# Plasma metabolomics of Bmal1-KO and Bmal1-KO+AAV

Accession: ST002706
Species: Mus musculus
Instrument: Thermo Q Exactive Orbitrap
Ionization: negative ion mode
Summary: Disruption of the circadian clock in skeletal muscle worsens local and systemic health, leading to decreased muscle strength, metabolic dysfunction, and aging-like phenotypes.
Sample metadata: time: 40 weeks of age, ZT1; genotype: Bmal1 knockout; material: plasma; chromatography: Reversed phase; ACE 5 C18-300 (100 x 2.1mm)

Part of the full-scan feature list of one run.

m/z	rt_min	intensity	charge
228.087	7.79	1.5e5	-
219.077	7.79	1.2e5	-
159.092	7.80	2.1e5	-
229.155	7.80	7.5e5	-
284.125	7.80	4.3e5	1
445.127	7.80	4.0e5	1
655.225	7.80	2.0e5	1
161.081	7.80	2.0e5	-
235.072	7.80	1.6e5	-
129.997	7.81	5.7e5	-
497.139	7.81	2.5e5	1
373.077	7.81	1.7e5	-
215.092	7.81	1.2e5	-
491.124	7.81	1.1e5	-
231.992	7.81	5.1e5	-
283.093	7.81	3.5e5	1
113.061	7.81	2.7e5	-
213.077	7.81	2.0e5	-
393.081	7.81	1.6e5	-
152.035	7.81	4.0e5	1
275.022	7.81	3.6e5	-
227.997	7.81	3.4e5	1
157.050	7.81	3.3e5	-
312.072	7.81	3.1e5	-
276.017	7.81	2.6e5	-
333.040	7.81	1.5e5	-
264.060	7.82	5.6e5	1
143.035	7.82	1.4e5	-
131.035	7.82	1.2e5	-
124.007	7.82	1.2e5	-
383.145	7.82	1.1e5	-
487.113	7.82	1.0e5	-
170.871	7.82	7.2e5	-
164.836	7.82	6.4e5	-
102.956	7.82	6.0e5	-
180.899	7.82	5.5e5	-
126.881	7.82	4.7e5	-
287.044	7.82	3.8e5	-
217.029	7.82	3.8e5	-
349.013	7.82	3.7e5	1
